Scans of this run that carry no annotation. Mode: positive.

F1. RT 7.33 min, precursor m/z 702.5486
x=85.1044 y=114
x=89.0623 y=442
x=113.1359 y=100
x=127.1510 y=101
x=133.0887 y=1000
x=177.1150 y=582
x=183.2138 y=98
x=221.1415 y=131
x=271.2669 y=85
x=365.1432 y=170
x=503.3187 y=92
x=685.5237 y=210
x=686.5261 y=93
x=702.5509 y=390

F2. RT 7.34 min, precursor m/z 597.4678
x=71.0881 y=83
x=85.1043 y=268
x=89.0623 y=799
x=113.1350 y=80
x=117.0940 y=91
x=127.1521 y=113
x=133.0884 y=1000
x=134.0902 y=90
x=177.1153 y=514
x=221.1435 y=90
x=227.2459 y=73
x=381.0985 y=104
x=415.2592 y=85
x=595.3879 y=194

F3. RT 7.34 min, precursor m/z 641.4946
x=71.0882 y=54
x=85.1038 y=158
x=87.0467 y=81
x=89.0630 y=598
x=111.1194 y=54
x=127.1506 y=73
x=133.0891 y=1000
x=134.0910 y=56
x=177.1147 y=563
x=183.2150 y=86
x=221.1416 y=157
x=227.2390 y=51
x=638.4257 y=67
x=639.4204 y=92

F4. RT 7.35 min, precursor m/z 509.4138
x=71.0887 y=122
x=85.1039 y=194
x=89.0624 y=874
x=113.1361 y=59
x=127.1516 y=75
x=133.0890 y=1000
x=134.0926 y=99
x=177.1145 y=368
x=283.1810 y=73
x=327.2072 y=150
x=391.0993 y=60
x=433.1977 y=72
x=495.3953 y=63
x=507.3398 y=335

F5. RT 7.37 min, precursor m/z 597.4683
x=71.0883 y=76
x=85.1031 y=116
x=87.0464 y=58
x=89.0626 y=646
x=113.1359 y=58
x=117.0939 y=95
x=127.1506 y=61
x=133.0883 y=1000
x=134.0920 y=53
x=177.1144 y=321
x=183.2154 y=84
x=221.1422 y=61
x=371.2384 y=53
x=595.3932 y=77

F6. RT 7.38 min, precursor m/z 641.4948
x=71.0892 y=50
x=85.1035 y=124
x=87.0462 y=52
x=89.0628 y=524
x=113.1351 y=86
x=117.0930 y=102
x=127.1518 y=52
x=131.0717 y=65
x=133.0887 y=1000
x=177.1158 y=380
x=183.2144 y=158
x=221.1433 y=105
x=340.2239 y=57
x=639.4131 y=60

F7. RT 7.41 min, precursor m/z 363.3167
x=85.1034 y=224
x=89.0620 y=824
x=133.0895 y=579
x=163.0298 y=217
x=181.0441 y=200
x=183.0807 y=221
x=189.0471 y=176
x=207.0561 y=549
x=233.0745 y=715
x=251.0856 y=1000
x=277.1018 y=554
x=303.1156 y=184
x=321.1310 y=320
x=340.2251 y=521

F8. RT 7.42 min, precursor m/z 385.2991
x=161.0703 y=6
x=163.0317 y=11
x=181.0415 y=6
x=205.0931 y=6
x=207.0558 y=18
x=225.0681 y=8
x=233.0728 y=8
x=251.0835 y=31
x=277.1002 y=20
x=321.1285 y=7
x=362.2357 y=10
x=362.7405 y=8
x=385.2994 y=1000

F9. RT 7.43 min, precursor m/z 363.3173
x=89.0621 y=260
x=161.0690 y=336
x=163.0317 y=299
x=181.0412 y=222
x=183.0808 y=296
x=205.0944 y=220
x=207.0563 y=657
x=225.0667 y=184
x=233.0733 y=360
x=249.1202 y=169
x=251.0856 y=1000
x=277.0984 y=511
x=321.1281 y=359
x=340.2255 y=695

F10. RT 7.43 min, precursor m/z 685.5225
x=85.1037 y=150
x=89.0626 y=628
x=99.1200 y=53
x=113.1338 y=79
x=117.0941 y=67
x=127.1508 y=108
x=131.0716 y=49
x=133.0885 y=1000
x=134.0923 y=80
x=177.1147 y=545
x=183.2139 y=162
x=221.1408 y=88
x=271.2687 y=62
x=315.2979 y=49

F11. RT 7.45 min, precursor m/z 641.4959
x=71.0879 y=29
x=85.1032 y=55
x=89.0623 y=304
x=113.1351 y=37
x=117.0932 y=37
x=133.0887 y=503
x=177.1149 y=241
x=183.2136 y=60
x=221.1422 y=53
x=325.2044 y=1000
x=326.2079 y=174
x=337.1107 y=721
x=338.1137 y=119
x=340.2252 y=43

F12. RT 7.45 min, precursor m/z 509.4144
x=71.0881 y=110
x=85.1046 y=216
x=89.0627 y=1000
x=133.0882 y=842
x=177.1151 y=382
x=178.1196 y=69
x=183.2131 y=80
x=239.1547 y=62
x=274.1845 y=108
x=283.1803 y=62
x=296.1944 y=79
x=327.2083 y=111
x=340.2211 y=65
x=362.2346 y=61

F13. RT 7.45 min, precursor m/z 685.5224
x=71.0896 y=60
x=85.1038 y=94
x=87.0465 y=62
x=89.0620 y=529
x=90.0663 y=53
x=117.0930 y=67
x=127.1515 y=71
x=133.0885 y=1000
x=134.0918 y=78
x=175.1003 y=48
x=177.1155 y=411
x=183.2128 y=146
x=221.1420 y=111
x=271.2664 y=62

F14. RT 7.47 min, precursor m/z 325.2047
x=105.0353 y=35
x=183.0655 y=27
x=205.0243 y=48
x=215.0276 y=87
x=249.0460 y=53
x=251.0464 y=27
x=269.1427 y=110
x=325.2043 y=1000

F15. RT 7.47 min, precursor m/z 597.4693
x=71.0891 y=58
x=85.1047 y=120
x=89.0625 y=637
x=99.1193 y=58
x=113.1346 y=73
x=117.0937 y=64
x=127.1516 y=84
x=133.0886 y=1000
x=134.0927 y=76
x=177.1156 y=349
x=183.2140 y=134
x=384.2519 y=226
x=384.7554 y=113
x=415.2630 y=50

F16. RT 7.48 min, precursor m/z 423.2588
x=134.9868 y=86
x=152.9980 y=410
x=162.9824 y=310
x=180.9931 y=1000
x=181.9966 y=42
x=199.0040 y=163
x=237.0572 y=52

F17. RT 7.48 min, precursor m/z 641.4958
x=71.0890 y=87
x=85.1041 y=159
x=89.0624 y=667
x=113.1345 y=88
x=127.1511 y=97
x=133.0886 y=1000
x=177.1154 y=428
x=183.2146 y=151
x=221.1409 y=93
x=325.2039 y=458
x=326.2071 y=104
x=337.1109 y=312
x=428.2796 y=266
x=428.7832 y=143

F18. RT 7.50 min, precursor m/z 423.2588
x=134.9869 y=115
x=152.9978 y=472
x=162.9822 y=353
x=180.9930 y=1000
x=181.9964 y=44
x=199.0038 y=163
x=237.0567 y=42

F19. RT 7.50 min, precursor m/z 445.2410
x=179.0711 y=44
x=259.0386 y=36
x=315.1028 y=44
x=333.1138 y=28
x=389.1776 y=60
x=443.3431 y=1000
x=445.2415 y=130

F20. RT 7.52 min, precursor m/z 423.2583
x=134.9867 y=107
x=152.9977 y=477
x=162.9821 y=355
x=180.9930 y=1000
x=181.9963 y=44
x=199.0036 y=166
x=237.0569 y=47

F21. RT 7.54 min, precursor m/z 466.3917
x=71.0890 y=147
x=85.1035 y=216
x=89.0625 y=1000
x=133.0885 y=758
x=134.0924 y=75
x=161.0683 y=89
x=162.9810 y=78
x=177.1152 y=314
x=180.9925 y=479
x=183.2152 y=86
x=199.0020 y=109
x=237.0543 y=85
x=252.1712 y=358
x=283.1790 y=135

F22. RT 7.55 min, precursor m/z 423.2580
x=89.0625 y=38
x=133.0882 y=26
x=134.9866 y=114
x=152.9976 y=514
x=162.9820 y=359
x=180.9929 y=1000
x=181.9961 y=42
x=199.0033 y=167
x=237.0560 y=40

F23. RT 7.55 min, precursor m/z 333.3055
x=71.0879 y=123
x=85.1059 y=117
x=89.0625 y=383
x=91.0553 y=156
x=105.0368 y=324
x=133.0883 y=165
x=149.0624 y=1000
x=150.0661 y=97
x=151.0997 y=227
x=179.0051 y=99
x=197.0172 y=62
x=215.0246 y=78
x=240.2734 y=241
x=241.2735 y=70

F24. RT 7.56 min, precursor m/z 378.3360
x=71.0881 y=241
x=85.1034 y=278
x=86.1059 y=49
x=89.0624 y=1000
x=90.0653 y=44
x=99.1196 y=44
x=107.0734 y=69
x=133.0888 y=628
x=149.0640 y=45
x=151.1023 y=92
x=177.1141 y=88
x=195.1263 y=301
x=196.1277 y=51
x=337.2130 y=49

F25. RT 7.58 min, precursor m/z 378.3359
x=71.0884 y=153
x=83.0836 y=45
x=85.1039 y=340
x=89.0622 y=1000
x=107.0721 y=64
x=133.0888 y=614
x=134.0907 y=57
x=151.0980 y=100
x=177.1150 y=73
x=195.1252 y=362

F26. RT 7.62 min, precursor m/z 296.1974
x=137.0149 y=152
x=139.0535 y=174
x=145.0186 y=142
x=161.0680 y=289
x=163.0307 y=262
x=181.0433 y=267
x=183.0809 y=328
x=189.0462 y=140
x=205.0945 y=469
x=207.0564 y=429
x=233.0733 y=405
x=251.0836 y=728
x=277.0990 y=411
x=296.1978 y=1000

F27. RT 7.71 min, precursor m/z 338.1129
x=105.0373 y=199
x=181.0432 y=97
x=207.0548 y=140
x=215.0248 y=178
x=233.0775 y=164
x=251.0800 y=134
x=318.2105 y=121
x=338.1130 y=1000

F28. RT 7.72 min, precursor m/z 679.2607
x=337.1097 y=511
x=338.1135 y=113
x=365.1411 y=1000
x=366.1450 y=213
x=367.1479 y=26
x=677.4922 y=717

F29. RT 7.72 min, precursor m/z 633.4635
x=261.1119 y=31
x=262.1158 y=9
x=337.1114 y=13
x=409.1339 y=13
x=410.1329 y=33
x=411.1407 y=7
x=507.2074 y=7
x=508.2105 y=17
x=509.2042 y=6
x=591.3806 y=12
x=630.2510 y=121
x=631.2486 y=56
x=631.4484 y=24
x=633.4637 y=1000

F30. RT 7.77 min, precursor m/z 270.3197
x=71.0889 y=80
x=83.0847 y=38
x=85.1033 y=105
x=270.3191 y=1000

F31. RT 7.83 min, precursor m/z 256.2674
x=88.0787 y=104
x=95.0892 y=39
x=102.0944 y=72
x=144.1402 y=41
x=256.2671 y=1000

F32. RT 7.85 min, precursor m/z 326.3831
x=184.2079 y=21
x=186.2238 y=192
x=187.2294 y=20
x=215.0258 y=5
x=251.0853 y=7
x=326.3829 y=1000

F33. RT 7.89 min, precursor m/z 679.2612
x=337.1089 y=522
x=338.1136 y=107
x=365.1413 y=1000
x=366.1445 y=217
x=367.1490 y=36
x=677.4246 y=25
x=677.4907 y=305

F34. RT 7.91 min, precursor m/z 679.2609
x=337.1097 y=493
x=338.1131 y=107
x=365.1406 y=1000
x=366.1449 y=234
x=367.1478 y=38
x=677.4914 y=475

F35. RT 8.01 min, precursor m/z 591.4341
x=393.3546 y=22
x=411.3673 y=1000
x=412.3719 y=330
x=413.3733 y=48
x=429.3789 y=37
x=589.4365 y=265

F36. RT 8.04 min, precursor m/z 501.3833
x=85.1060 y=10
x=121.0690 y=9
x=498.3709 y=11
x=499.3016 y=8
x=499.3818 y=379
x=501.3829 y=1000

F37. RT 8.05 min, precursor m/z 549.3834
x=142.0625 y=14
x=233.0849 y=29
x=337.1102 y=181
x=338.1150 y=66
x=546.4113 y=209
x=546.4968 y=29
x=547.3062 y=15
x=547.3678 y=68
x=547.4107 y=63
x=547.4901 y=15
x=549.3829 y=1000

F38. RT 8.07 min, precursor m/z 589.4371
x=133.0919 y=9
x=165.0916 y=6
x=393.3604 y=8
x=395.2069 y=8
x=411.3678 y=245
x=412.3688 y=59
x=413.3830 y=6
x=429.3809 y=11
x=531.2333 y=8
x=558.0307 y=8
x=587.3022 y=11
x=587.3577 y=7
x=587.4119 y=7
x=589.4365 y=1000

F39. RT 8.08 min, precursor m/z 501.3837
x=442.2232 y=13
x=498.2809 y=33
x=498.3756 y=15
x=499.3834 y=430
x=501.3828 y=1000

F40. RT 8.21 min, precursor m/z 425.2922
x=134.9847 y=43
x=149.0622 y=44
x=152.9972 y=148
x=162.9815 y=94
x=180.9911 y=260
x=199.0035 y=79
x=425.2912 y=1000

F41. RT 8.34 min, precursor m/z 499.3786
x=133.0890 y=36
x=381.2875 y=36
x=497.2881 y=79
x=497.3674 y=354
x=499.3834 y=1000

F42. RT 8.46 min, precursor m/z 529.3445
x=151.0759 y=88
x=169.0509 y=149
x=177.0570 y=384
x=179.0715 y=318
x=195.0673 y=108
x=207.0679 y=81
x=223.0622 y=768
x=233.0474 y=87
x=241.0729 y=195
x=251.0577 y=1000
x=269.0684 y=183
x=279.1227 y=118
x=325.1310 y=169
x=393.2020 y=108

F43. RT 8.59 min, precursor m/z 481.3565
x=337.1113 y=38
x=481.3570 y=1000

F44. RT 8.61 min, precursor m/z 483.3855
x=481.3564 y=325
x=483.3851 y=1000

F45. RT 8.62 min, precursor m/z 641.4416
x=117.0932 y=22
x=118.0940 y=13
x=157.1040 y=13
x=175.1316 y=19
x=325.2008 y=55
x=337.1085 y=52
x=338.1052 y=21
x=389.2592 y=23
x=447.3024 y=15
x=563.3803 y=23
x=638.3902 y=14
x=639.4568 y=18
x=641.4412 y=1000

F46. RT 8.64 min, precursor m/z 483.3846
x=481.3593 y=286
x=483.3845 y=1000

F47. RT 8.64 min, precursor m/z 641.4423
x=117.0935 y=17
x=133.0867 y=19
x=169.0271 y=23
x=305.1623 y=14
x=325.1987 y=53
x=326.2016 y=20
x=337.1081 y=53
x=389.2638 y=16
x=447.2941 y=18
x=563.3883 y=14
x=621.4221 y=19
x=638.4261 y=25
x=639.3871 y=27
x=641.4410 y=1000

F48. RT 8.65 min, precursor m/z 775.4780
x=133.0857 y=13
x=141.1679 y=18
x=169.0246 y=17
x=177.1125 y=22
x=184.0704 y=18
x=337.1087 y=23
x=465.3297 y=15
x=773.4462 y=15
x=773.5549 y=22
x=775.4787 y=1000

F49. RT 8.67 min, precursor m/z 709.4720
x=323.0896 y=47
x=337.1061 y=81
x=357.2592 y=63
x=365.1383 y=1000
x=366.1419 y=291
x=401.2873 y=49
x=402.2965 y=24
x=445.3241 y=20
x=706.3972 y=27
x=707.3985 y=65
x=707.4931 y=33
x=709.4688 y=533

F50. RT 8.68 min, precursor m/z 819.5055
x=141.1654 y=16
x=169.0279 y=15
x=184.0758 y=49
x=185.1912 y=13
x=229.2230 y=15
x=337.1060 y=49
x=365.1398 y=24
x=423.3463 y=17
x=817.5608 y=25
x=819.5054 y=1000

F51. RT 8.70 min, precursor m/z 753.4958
x=279.0639 y=39
x=323.0858 y=67
x=337.1084 y=41
x=339.2495 y=22
x=357.2668 y=45
x=367.1218 y=27
x=401.2911 y=77
x=463.2408 y=24
x=481.2480 y=28
x=751.5216 y=58
x=753.4971 y=1000

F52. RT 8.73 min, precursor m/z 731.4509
x=124.9997 y=21
x=184.0746 y=500
x=185.0771 y=24
x=231.0652 y=18
x=275.0921 y=16
x=337.1077 y=29
x=729.5083 y=24
x=731.4518 y=1000

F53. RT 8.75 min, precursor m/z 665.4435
x=136.0632 y=37
x=233.1884 y=34
x=313.2358 y=35
x=337.1062 y=137
x=351.1248 y=44
x=357.2645 y=210
x=358.2657 y=51
x=365.1386 y=64
x=393.2081 y=37
x=401.2898 y=67
x=437.2349 y=34
x=663.4705 y=96
x=663.5568 y=141
x=665.4425 y=1000

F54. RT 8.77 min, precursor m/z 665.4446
x=117.0927 y=48
x=136.0625 y=74
x=279.0631 y=107
x=313.2372 y=66
x=337.1077 y=74
x=357.2645 y=186
x=365.1406 y=120
x=401.2949 y=57
x=419.2189 y=43
x=437.2382 y=66
x=662.4949 y=63
x=663.4637 y=173
x=663.5564 y=122
x=665.4445 y=1000

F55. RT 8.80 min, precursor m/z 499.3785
x=105.0357 y=32
x=208.1105 y=39
x=497.3662 y=101
x=499.3815 y=1000

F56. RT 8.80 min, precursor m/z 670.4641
x=117.0934 y=21
x=175.1344 y=14
x=186.1263 y=18
x=313.2024 y=13
x=365.1336 y=14
x=389.2558 y=25
x=447.3009 y=19
x=505.3401 y=15
x=621.4150 y=15
x=667.4551 y=39
x=667.5181 y=88
x=668.4252 y=15
x=668.5180 y=35
x=670.4625 y=1000

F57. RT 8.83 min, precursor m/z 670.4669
x=117.0920 y=18
x=157.1040 y=20
x=337.1089 y=17
x=365.1394 y=17
x=389.2571 y=22
x=407.2095 y=77
x=447.2924 y=18
x=505.3350 y=16
x=667.3870 y=18
x=667.4752 y=32
x=667.5199 y=50
x=668.4224 y=19
x=668.5239 y=26
x=670.4635 y=1000

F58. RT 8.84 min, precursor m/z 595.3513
x=239.1474 y=15
x=337.1060 y=32
x=465.2161 y=36
x=466.2162 y=17
x=493.2476 y=17
x=537.2799 y=18
x=539.2850 y=101
x=540.2920 y=22
x=593.3372 y=70
x=593.3704 y=53
x=593.5167 y=44
x=595.3505 y=1000

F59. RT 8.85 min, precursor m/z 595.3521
x=251.1270 y=37
x=337.1068 y=38
x=391.2208 y=36
x=463.1933 y=36
x=465.2178 y=38
x=493.2827 y=40
x=537.2673 y=120
x=538.2720 y=78
x=539.2911 y=142
x=592.4144 y=52
x=593.3345 y=604
x=593.4423 y=34
x=593.5190 y=65
x=595.3495 y=1000

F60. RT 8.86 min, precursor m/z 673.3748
x=337.1050 y=48
x=365.1393 y=82
x=407.2079 y=180
x=408.2101 y=45
x=617.3140 y=55
x=669.9553 y=37
x=670.4641 y=1000
x=670.9657 y=708
x=671.4659 y=350
x=673.3764 y=354

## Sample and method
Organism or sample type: Homo sapiens
Acquired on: maXis
Preparation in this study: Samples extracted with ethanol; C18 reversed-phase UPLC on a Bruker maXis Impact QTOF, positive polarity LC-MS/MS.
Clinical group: healthy late preterm infant
Material: feces
Method: C18 RP-UPLC maXis Impact positive mode
